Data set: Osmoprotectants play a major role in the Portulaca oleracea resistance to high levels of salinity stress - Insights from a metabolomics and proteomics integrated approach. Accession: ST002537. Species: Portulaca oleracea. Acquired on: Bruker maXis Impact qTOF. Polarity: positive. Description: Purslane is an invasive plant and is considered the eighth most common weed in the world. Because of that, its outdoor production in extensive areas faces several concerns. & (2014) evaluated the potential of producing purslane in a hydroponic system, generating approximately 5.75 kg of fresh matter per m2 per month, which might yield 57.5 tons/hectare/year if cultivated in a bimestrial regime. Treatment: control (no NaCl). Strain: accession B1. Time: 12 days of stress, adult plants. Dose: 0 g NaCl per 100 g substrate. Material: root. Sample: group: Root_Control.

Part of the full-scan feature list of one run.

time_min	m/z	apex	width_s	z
17.03	289.1	3.3e3	8	-
17.03	248.9	2.6e3	6	-
17.03	274.9	1.4e4	5	-
17.03	190.9	6.2e3	6	-
17.03	290.8	3.2e3	4	-
17.04	122.9	1.7e4	6	-
17.04	485.3	3.7e3	6	-
17.04	206.9	3.4e3	5	-
17.05	178.1	1.5e4	3	-
17.06	265.1	2.6e3	6	-
17.06	224.1	6.1e3	1	-
17.06	112.9	2.6e3	8	-
17.07	387.1	6.3e3	3	1
17.07	403.1	4.4e3	5	-
17.07	422.3	2.8e3	3	-
17.07	664.5	2.6e3	7	-
17.07	102.1	1.1e4	2	-
17.07	262.1	4.6e3	2	-
17.08	325.3	9.9e3	7	1
17.08	132.0	9.7e3	16	-
17.08	338.3	3.4e3	3	-
17.08	406.3	2.6e3	3	-
17.08	246.1	2.6e3	2	-
17.08	118.1	3.6e4	1	-
17.08	156.0	1.5e4	1	-
17.08	284.3	1.0e4	3	1
17.08	485.8	2.9e3	4	-
17.08	522.6	2.5e3	1	-
17.09	465.2	5.5e3	1	-
17.09	467.8	4.3e3	3	-
17.09	225.1	3.2e3	2	-
17.10	146.0	4.2e4	3	-
17.10	247.2	2.0e4	2	1
17.10	141.0	1.4e4	3	-
17.10	320.9	8.6e3	2	-
17.10	180.0	8.3e3	3	-
17.10	471.8	7.8e3	2	1
17.10	302.9	6.0e3	2	-
17.10	120.0	5.5e3	2	-
17.10	453.8	5.4e3	2	-
17.10	143.0	4.6e3	6	-
17.10	182.0	4.4e3	2	-
17.10	489.8	4.0e3	2	-
17.10	205.0	3.5e3	2	-
17.10	322.9	3.4e3	2	-
17.10	513.8	3.3e3	2	-
17.10	531.9	3.2e3	2	-
17.10	279.9	2.6e3	3	-
17.10	97.0	2.5e5	1	-
17.10	99.5	2.1e5	1	-
17.10	144.0	1.0e5	3	-
17.10	162.0	6.0e4	3	1
17.10	185.0	5.2e4	2	-
17.10	224.1	3.7e4	4	1
17.10	164.0	2.3e4	2	1
17.10	187.0	2.1e4	3	1
17.10	115.0	1.3e4	2	-
17.10	291.9	1.1e4	2	1
17.10	309.9	1.1e4	2	-
17.10	140.0	9.7e3	1	-
17.10	293.9	7.0e3	2	-
17.10	311.9	6.8e3	2	-
17.10	268.9	5.8e3	2	-
17.10	270.9	5.3e3	1	-
17.10	250.9	5.0e3	2	-
17.10	128.0	4.8e3	2	-
17.10	252.9	4.6e3	2	-
17.10	133.0	4.5e3	2	-
17.10	172.0	4.3e3	3	-
17.10	105.0	4.2e3	1	-
17.10	332.9	3.7e3	2	-
17.10	281.9	3.7e3	1	-
17.10	283.9	3.3e3	2	-
17.10	175.0	3.3e3	8	-
17.10	202.0	3.0e3	2	-
17.10	313.9	2.8e3	1	-
17.10	222.1	2.6e3	3	-
17.11	88.0	3.0e5	2	-
17.11	100.5	1.1e5	2	1
17.11	98.0	9.4e4	2	1
17.11	111.0	5.0e4	2	-
17.11	116.0	4.4e4	2	1
17.11	117.0	2.0e4	3	-
17.11	112.0	1.8e4	2	-
17.11	134.0	1.7e4	3	1
17.11	118.0	1.6e4	3	-
17.11	141.0	1.0e4	2	-
17.11	93.0	1.0e4	3	-
17.11	109.0	9.8e3	2	-
17.11	119.0	9.5e3	2	-
17.11	96.5	8.5e3	1	-
17.11	91.5	8.1e3	2	-
17.11	136.0	6.7e3	3	-
17.11	148.0	6.7e3	2	-
17.11	171.0	6.0e3	3	-
17.11	125.0	5.9e3	3	-
17.11	117.5	4.4e3	4	-
17.11	161.0	3.4e3	2	-
17.11	151.0	3.4e3	2	-
17.11	306.9	3.3e3	2	-
